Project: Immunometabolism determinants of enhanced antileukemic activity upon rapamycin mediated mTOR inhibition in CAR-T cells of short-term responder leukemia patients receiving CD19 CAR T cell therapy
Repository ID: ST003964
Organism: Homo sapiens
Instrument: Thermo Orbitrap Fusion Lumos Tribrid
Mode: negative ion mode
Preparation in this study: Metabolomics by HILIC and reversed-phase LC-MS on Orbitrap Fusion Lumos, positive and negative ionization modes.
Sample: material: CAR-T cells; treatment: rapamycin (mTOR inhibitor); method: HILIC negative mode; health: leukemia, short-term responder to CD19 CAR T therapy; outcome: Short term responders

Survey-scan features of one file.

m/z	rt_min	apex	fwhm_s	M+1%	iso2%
275.0683	11.44	4.7e5	4	9	5
236.9528	11.44	1.1e5	47	-	-
357.0716	11.44	8.5e4	4	-	-
251.0236	11.44	6.9e4	4	-	-
439.0746	11.44	4.5e4	3	-	-
278.0428	11.45	1.7e5	4	-	-
367.0304	11.45	1.3e5	4	15	27
381.0093	11.46	5.0e4	46	-	-
114.9206	11.46	4.3e4	6	-	-
115.0401	11.48	1.8e5	18	-	-
94.9807	11.49	2.5e5	11	-	-
118.0510	11.52	1.5e5	3	-	-
146.9660	11.53	3.8e5	17	-	-
254.9067	11.53	5.3e4	39	-	-
336.9099	11.54	1.2e5	39	-	-
200.0541	11.54	7.6e4	11	-	-
278.9975	11.54	7.2e4	46	-	-
112.9898	11.54	4.5e4	5	-	-
114.9205	11.54	4.5e4	3	-	-
394.9051	11.54	4.2e4	41	-	-
165.0193	11.55	4.9e5	5	8	-
121.0296	11.55	2.2e5	107	-	-
118.0510	11.56	2.0e5	3	-	-
276.9429	11.56	1.4e5	45	-	-
338.9847	11.56	5.3e4	6	-	-
336.9642	11.58	1.4e5	43	-	-
396.9309	11.58	1.1e5	39	-	-
338.9639	11.58	7.6e4	42	18	-
116.9286	11.61	3.6e5	11	-	-
327.0464	11.61	6.0e4	4	-	-
173.0340	11.62	1.4e5	4	-	-
213.0169	11.62	1.3e5	9	-	-
141.0119	11.62	8.4e4	5	-	-
367.0615	11.62	4.6e5	4	10	9
172.5379	11.62	1.7e5	4	17	-
231.0276	11.62	7.8e4	7	-	-
449.0648	11.62	6.4e4	4	-	-
156.0278	11.65	3.5e5	6	5	-
102.0098	11.65	1.0e5	4	-	-
198.9904	11.65	9.6e4	81	-	-
295.0048	11.65	9.4e4	30	-	-
93.0095	11.65	9.3e4	3	-	-
320.0341	11.65	6.1e4	6	-	-
197.9938	11.65	5.8e4	54	-	-
116.9286	11.66	4.0e5	22	-	-
74.0247	11.66	3.7e5	6	-	-
238.0309	11.66	5.2e4	5	-	-
99.0088	11.66	4.1e4	44	-	-
247.9898	11.67	4.4e4	6	-	-
282.9577	11.67	4.3e4	43	-	-
341.1091	11.67	4.2e4	12	-	-
171.0388	11.67	4.1e4	5	-	-
114.9204	11.67	4.1e4	4	-	-
293.0286	11.68	4.8e4	21	-	-
286.9120	11.69	5.0e5	15	-	-
250.9816	11.69	3.7e5	18	-	-
288.9088	11.69	2.2e5	15	-	-
252.9784	11.69	1.6e5	18	-	-
328.9590	11.69	1.1e5	15	21	52
212.9273	11.69	9.1e4	16	-	-
173.0042	11.69	8.3e4	24	-	-
287.9116	11.69	7.5e4	12	-	-
268.9014	11.69	6.3e4	16	-	-
92.9280	11.69	6.0e4	4	-	-
364.8894	11.69	5.5e4	13	-	-
211.9308	11.69	4.7e4	15	-	-
175.0011	11.69	4.1e4	7	-	-
115.0401	11.70	1.9e5	13	-	-
154.9656	11.70	6.3e4	6	-	-
145.0142	11.70	5.3e4	5	-	-
253.0864	11.71	1.7e5	5	-	-
141.0221	11.71	7.6e4	30	-	-
290.0883	11.71	4.1e4	4	-	-
150.0230	11.71	3.9e5	3	-	-
94.9806	11.72	2.6e5	13	-	-
323.0355	11.72	1.4e5	4	-	-
301.0535	11.72	1.2e5	4	-	-
280.9973	11.72	4.5e4	45	-	-
474.8541	11.72	4.3e4	29	-	-
316.9260	11.73	5.4e4	38	-	-
178.9838	11.73	5.1e4	52	-	-
414.8873	11.74	6.8e4	34	-	-
374.8947	11.75	1.3e5	30	-	-
311.9017	11.75	6.1e4	29	-	-
396.8765	11.75	4.2e4	34	-	-
254.9610	11.76	3.8e5	45	-	-
370.8688	11.76	1.3e5	29	-	-
312.8988	11.76	6.0e4	27	-	-
434.8614	11.76	4.8e4	28	34	-
334.9385	11.77	1.5e5	35	22	18
315.9276	11.77	7.5e4	31	-	-
292.8915	11.78	4.4e5	29	-	-
314.9281	11.78	3.2e5	39	-	-
310.9022	11.78	3.1e5	29	-	-
294.8883	11.78	5.6e4	28	-	-
213.0017	11.78	4.8e4	24	-	-
293.8911	11.79	8.3e4	31	-	-
87.0088	11.80	2.4e5	18	-	-
76.9700	11.80	5.7e4	83	-	-
163.0248	11.81	7.6e4	15	-	-
